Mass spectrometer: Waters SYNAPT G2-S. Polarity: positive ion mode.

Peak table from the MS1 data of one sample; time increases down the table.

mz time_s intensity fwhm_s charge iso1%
129.070 216 9.0e2 37 - -
246.116 216 6.2e2 37 - -
471.218 219 4.4e3 25 - -
209.154 219 4.4e3 29 - -
191.143 219 4.1e3 12 - -
261.110 219 3.5e3 22 - -
401.141 219 2.7e3 20 - -
221.117 219 1.9e3 29 - -
341.158 219 1.6e3 41 - -
250.114 219 9.9e2 57 - -
485.200 219 5.7e2 32 - -
121.102 224 4.5e3 17 - -
203.070 224 4.3e3 17 - -
165.055 224 3.7e3 25 - -
146.061 224 3.2e3 29 - -
477.135 224 3.2e3 29 - -
211.131 224 2.5e3 17 - -
173.079 224 1.8e3 33 - -
465.172 224 8.9e2 45 - -
313.162 228 4.4e3 25 - -
253.142 228 3.8e3 17 - -
497.125 228 3.7e3 17 - -
335.147 228 3.6e3 33 - -
273.112 228 3.6e3 25 - -
321.167 228 2.4e3 37 - -
413.177 228 1.0e3 49 - -
304.116 228 8.0e2 20 - -
147.045 232 2.6e3 25 - -
277.141 232 2.1e3 25 - -
377.085 232 1.2e3 62 - -
317.136 232 6.7e2 70 - -
236.939 232 5.7e2 37 - -
421.146 236 2.3e3 20 - -
443.154 236 2.1e3 29 - -
171.149 236 6.3e2 29 - -
303.169 239 2.5e3 36 - -
523.252 239 1.4e3 33 - -
201.956 239 1.1e3 146 - -
301.077 239 6.8e2 44 - -
424.130 239 6.6e2 20 - -
159.957 239 6.3e2 42 - -
271.152 244 4.9e3 12 - -
471.183 244 4.3e3 25 - -
289.105 244 3.5e3 17 - -
245.116 244 1.4e3 32 - -
259.109 244 1.2e3 20 - -
136.932 244 1.0e3 101 - -
563.246 244 8.2e2 25 - -
309.079 244 6.5e2 54 - -
281.070 244 5.9e2 20 - -
263.067 248 4.6e3 17 - -
397.146 248 4.2e3 22 - -
310.141 248 3.6e3 20 - -
457.204 248 3.3e3 29 - -
139.007 248 3.1e3 25 - -
548.270 248 2.8e3 17 - -
467.152 248 2.7e3 17 - -
151.076 248 2.6e3 25 - -
182.059 248 2.4e3 29 - -
133.065 248 2.3e3 17 - -
454.207 248 2.1e3 25 - -
327.122 248 2.0e3 25 - -
331.116 248 1.5e3 37 - -
465.135 248 1.3e3 29 - -
170.096 248 1.1e3 131 - -
264.124 248 8.7e2 29 - -
313.106 248 8.4e2 54 - -
185.117 253 4.5e3 32 - -
553.119 253 4.5e3 12 - -
431.132 253 3.7e3 24 - -
328.119 253 3.3e3 12 - -
407.167 253 3.1e3 12 - -
413.141 253 3.1e3 17 - -
219.063 253 2.5e3 12 - -
279.120 253 1.6e3 50 - -
123.081 256 5.2e3 17 - -
219.138 256 5.0e3 17 - -
159.117 256 4.2e3 17 - -
199.022 256 4.0e3 17 - -
223.133 256 3.9e3 20 - -
163.112 256 3.9e3 17 - -
372.238 256 3.2e3 13 - -
201.127 256 3.1e3 24 - -
143.086 256 2.8e3 17 - -
205.122 256 2.7e3 41 - -
399.162 256 2.6e3 20 - -
735.266 256 2.4e3 20 - -
183.116 256 2.3e3 25 - -
159.081 256 2.1e3 32 - -
171.117 256 1.9e3 24 - -
189.128 256 1.5e3 25 - -
207.138 256 1.4e3 32 - -
187.075 256 1.1e3 41 - -
418.280 256 1.1e3 41 - -
479.190 256 9.2e2 29 - -
323.145 256 8.1e2 24 - -
245.154 256 7.0e2 29 - -
455.187 261 3.6e3 57 1 26
305.186 261 3.4e3 16 - -
195.138 261 2.8e3 20 - -
226.144 261 2.7e3 24 - -
469.203 261 2.7e3 16 - -
132.081 261 2.0e3 37 - -
244.096 261 1.6e3 24 - -
435.127 261 1.3e3 25 - -
341.192 261 8.4e2 20 - -
449.141 265 4.9e3 29 - -
340.154 265 4.4e3 24 - -
229.087 265 4.1e3 25 - -
370.222 265 3.5e3 24 - -
237.110 265 3.4e3 29 - -
165.090 265 3.2e3 17 - -
451.154 265 2.7e3 24 - -
473.237 265 1.7e3 24 - -
175.149 265 1.3e3 45 - -
261.112 265 1.2e3 20 - -
142.967 265 7.2e2 131 - -
263.164 265 6.9e2 32 - -
141.984 265 5.8e2 54 - -
163.076 268 4.1e3 20 - -
231.137 273 5.1e3 17 - -
381.115 273 4.9e3 24 - -
431.122 273 4.5e3 17 - -
305.138 273 3.7e3 25 - -
257.117 273 3.5e3 20 - -
157.102 273 3.0e3 25 - -
172.977 273 3.0e3 17 - -
445.148 273 2.8e3 32 - -
379.100 273 2.8e3 17 - -
223.132 273 2.6e3 17 - -
197.131 273 2.1e3 25 - -
356.243 273 1.6e3 37 - -
405.245 273 1.3e3 37 - -
307.151 273 7.8e2 29 - -
427.230 273 7.0e2 42 - -
297.167 276 4.7e3 17 - -
235.132 276 2.9e3 25 - -
141.128 276 1.6e3 13 - -
469.169 276 1.3e3 25 - -
305.135 276 1.2e3 29 - -
273.110 281 4.6e3 12 - -
308.152 281 2.7e3 12 - -
147.081 281 2.2e3 29 - -
486.232 281 1.5e3 32 - -
179.107 281 6.3e2 20 - -
401.171 281 3.6e2 17 - -
191.143 285 3.8e3 24 - -
233.153 285 3.7e3 17 - -
113.964 285 3.4e3 168 - -
140.069 285 2.0e3 61 - -
425.177 285 1.2e3 25 - -
219.102 285 7.1e2 29 - -
120.081 285 5.6e2 25 - -
457.203 290 4.4e3 12 - -
307.115 290 3.0e3 29 - -
471.184 290 1.8e3 29 - -
281.173 290 1.1e3 49 - -
100.957 290 1.0e3 138 - -
323.183 290 1.0e3 49 - -
144.993 290 7.9e2 131 - -
385.147 293 4.3e3 37 1 19
165.091 293 3.6e3 25 - -
197.082 293 2.7e3 12 - -
214.988 293 1.5e3 20 - -
465.172 293 1.0e3 32 - -
123.044 293 5.2e2 40 - -
528.234 293 5.0e2 24 - -
203.106 297 5.1e3 12 - -
171.021 297 4.2e3 24 - -
285.075 297 4.1e3 15 - -
369.096 297 3.7e3 20 - -
410.075 297 3.1e3 20 - -
416.019 297 2.9e3 20 - -
535.038 297 2.6e3 20 - -
137.060 297 2.4e3 15 - -
219.031 297 2.4e3 20 - -
311.040 297 2.3e3 20 - -
180.026 297 2.3e3 20 - -
196.976 297 2.1e3 12 - -
149.060 297 2.1e3 20 - -
345.097 297 2.1e3 20 - -
315.087 297 1.9e3 28 - -
398.031 297 1.9e3 20 - -
245.118 297 1.6e3 20 - -
537.034 297 1.3e3 20 - -
355.996 297 1.3e3 25 - -
259.035 297 1.0e3 25 - -
110.976 297 5.7e2 45 - -
431.188 301 4.8e3 20 - -
298.050 301 3.7e3 25 - -
191.107 301 3.1e3 17 - -
249.110 301 3.0e3 17 - -
203.070 301 2.2e3 25 - -
151.076 301 2.1e3 20 - -
370.223 301 1.9e3 17 - -
471.219 301 1.6e3 28 - -
411.235 301 1.6e3 28 - -
158.962 301 8.6e2 136 - -
286.921 301 4.7e2 45 - -
181.086 305 3.5e3 24 - -
222.111 305 1.8e3 17 - -
344.151 305 1.7e3 17 - -
574.238 305 1.6e3 25 - -
317.212 305 1.3e3 32 - -
167.918 305 1.1e3 127 - -
301.140 305 8.5e2 25 - -
301.071 310 4.7e3 20 1 17
217.158 310 2.5e3 17 - -
489.192 310 1.6e3 25 - -
218.928 310 1.5e3 50 - -
126.972 310 1.4e3 89 - -
250.900 310 1.1e3 45 - -
159.957 310 8.7e2 74 - -
190.934 313 3.7e3 74 - -
268.910 313 2.4e3 50 - -
272.129 313 1.2e3 17 - -
130.967 313 1.2e3 136 - -
191.940 313 1.2e3 106 - -
151.923 313 1.1e3 106 - -
477.170 313 1.0e3 24 - -
181.933 313 8.0e2 97 - -
136.933 313 6.6e2 32 - -
209.928 313 5.1e2 33 - -
303.170 318 4.7e3 28 - -
485.140 318 4.4e3 20 - -
137.988 318 3.8e3 93 - -
195.912 318 3.7e3 85 - -
245.895 318 1.3e3 107 - -
233.079 318 1.2e3 12 - -
208.944 318 1.2e3 111 - -
112.956 318 1.2e3 160 - -
209.940 318 9.2e2 74 - -
114.972 318 5.3e2 70 - -
309.937 318 4.5e2 20 - -
223.095 321 4.3e3 45 - -
229.123 321 2.7e3 17 - -
123.081 321 2.7e3 12 - -
236.939 321 8.1e2 45 - -
207.112 321 6.0e2 37 - -
173.079 321 5.8e2 40 - -
107.050 321 4.5e2 20 - -
299.128 325 3.9e3 17 - -
367.211 325 3.6e3 12 - -
133.065 325 2.1e3 45 - -
321.110 325 1.9e3 17 - -
345.177 325 1.7e3 25 - -
239.059 325 1.6e3 37 - -
254.023 325 1.6e3 20 - -
191.070 325 1.3e3 32 - -
337.163 325 1.2e3 24 - -
221.048 325 4.2e2 28 - -
239.164 330 4.0e3 20 - -
175.148 330 3.9e3 25 - -
185.132 330 3.8e3 20 - -
457.203 330 3.7e3 17 - -
401.178 330 3.5e3 25 - -
313.131 330 2.8e3 33 - -
209.049 330 1.1e3 22 - -
115.965 330 1.0e3 175 - -
141.984 330 7.2e2 42 - -
479.187 330 7.2e2 32 - -
141.959 330 7.1e2 106 - -
249.111 333 3.8e3 17 - -
137.096 333 3.2e3 25 - -
237.148 333 2.6e3 20 - -
245.078 333 1.5e3 42 - -
168.102 333 7.6e2 32 - -
192.949 333 7.5e2 102 - -
327.168 333 6.0e2 25 - -
117.960 333 4.5e2 32 - -
313.162 338 1.6e3 25 - -
373.147 338 1.4e3 34 - -
117.935 338 8.9e2 136 - -
131.951 338 5.9e2 74 - -
345.187 342 1.8e3 32 - -
792.534 342 8.9e2 28 - -
125.097 346 2.8e3 24 - -
486.233 346 2.4e3 17 - -
425.141 350 4.1e3 29 - -
237.185 350 3.6e3 12 - -
253.140 350 3.6e3 17 - -
165.055 350 3.4e3 46 - -
221.117 350 1.9e3 17 - -
223.132 350 1.4e3 29 - -
229.143 354 4.0e3 26 - -
467.189 354 2.8e3 33 - -
308.150 354 2.6e3 26 - -
209.116 354 2.4e3 21 - -
472.158 359 4.7e3 26 - -
219.138 359 3.7e3 68 - -
534.233 359 3.2e3 29 - -
217.122 359 3.0e3 75 - -
309.131 359 2.9e3 33 - -
259.131 359 2.7e3 45 - -
147.044 359 2.1e3 37 - -
449.141 359 2.0e3 16 - -
173.097 359 1.7e3 34 - -
322.201 359 1.5e3 21 - -
189.128 359 9.1e2 29 - -
273.110 362 5.1e3 50 - -
411.199 362 4.9e3 26 - -
433.146 362 3.6e3 26 - -
219.175 362 3.3e3 21 - -
163.076 367 5.2e3 12 - -
117.070 367 5.0e3 29 - -
147.081 367 4.8e3 17 - -
269.190 367 4.3e3 29 - -
161.097 367 3.8e3 17 - -
471.219 367 2.8e3 42 - -
283.205 367 2.8e3 37 - -
593.234 367 2.2e3 26 - -
121.065 367 1.7e3 34 - -
177.091 367 1.1e3 21 - -
233.154 371 3.4e3 59 - -
371.203 371 2.5e3 22 - -
114.066 371 1.2e3 59 - -
507.257 376 4.9e3 54 - -
109.102 376 4.0e3 55 - -
318.210 376 3.9e3 25 - -
319.152 376 3.1e3 72 - -
195.138 376 3.0e3 50 - -
351.178 376 2.6e3 71 - -
397.255 376 2.4e3 42 - -
293.171 376 2.0e3 38 - -
249.148 376 1.8e3 50 - -
379.173 376 1.8e3 33 - -
360.183 376 1.7e3 54 - -
344.187 379 4.7e3 26 - -
527.245 379 2.7e3 38 - -
249.185 383 4.9e3 16 - -
227.179 383 4.4e3 16 - -
325.198 383 3.4e3 25 - -
161.060 383 2.6e3 47 - -
525.228 383 1.2e3 59 - -
223.169 388 5.2e3 50 - -
135.081 388 5.2e3 21 - -
316.190 388 4.7e3 47 - -
389.120 388 4.5e3 54 - -
395.240 388 4.1e3 64 - -
381.188 388 4.0e3 47 - -
205.159 388 3.6e3 59 - -
217.159 388 3.4e3 76 - -
463.193 388 3.1e3 47 - -
339.177 388 3.1e3 71 - -
363.178 388 3.1e3 63 - -
427.191 388 2.5e3 42 - -
291.158 388 2.3e3 71 - -
172.976 388 2.2e3 59 - -
177.128 388 2.2e3 83 - -
335.183 388 1.8e3 59 - -
407.204 388 1.5e3 47 - -
191.143 388 1.3e3 34 - -
307.189 388 1.3e3 84 - -
411.234 392 4.6e3 21 - -
215.106 392 4.5e3 38 - -
337.161 392 3.8e3 55 - -
330.206 392 3.2e3 47 - -
189.127 392 3.0e3 42 - -
302.139 392 2.9e3 38 - -
377.193 392 2.6e3 33 - -
277.216 392 2.4e3 50 - -
335.221 392 2.3e3 29 - -
163.112 392 2.3e3 76 - -
301.140 392 2.2e3 29 - -
397.183 392 1.9e3 33 - -
551.242 392 1.5e3 42 - -
553.260 397 4.5e3 38 - -
261.147 397 3.4e3 33 - -
217.032 397 2.3e3 76 - -
231.138 397 1.9e3 52 - -
419.203 397 1.9e3 29 - -
333.205 397 1.6e3 43 - -
291.196 397 1.3e3 71 - -
595.347 400 4.7e3 42 1 38
511.250 400 4.1e3 51 - -
263.163 400 3.9e3 71 - -
326.232 400 3.5e3 25 - -
149.133 400 3.2e3 50 - -
369.241 400 2.6e3 58 - -
547.359 400 1.4e3 43 - -
405.261 400 1.2e3 46 - -
389.193 400 1.2e3 43 - -
229.158 405 5.2e3 21 - -
197.132 405 5.2e3 25 - -
483.219 405 4.9e3 59 - -
287.200 405 4.7e3 54 - -
118.066 405 4.6e3 47 - -
107.086 405 4.6e3 72 - -
168.081 405 4.4e3 38 - -
235.169 405 4.3e3 21 - -
342.172 405 4.3e3 21 - -
255.174 405 4.0e3 38 - -
193.122 405 3.8e3 34 - -
167.086 405 3.1e3 30 - -
205.122 405 2.9e3 47 - -
175.112 405 2.6e3 71 - -
506.240 405 2.6e3 59 - -
231.174 405 2.3e3 47 - -
539.281 405 2.1e3 59 - -
289.216 405 2.0e3 30 - -
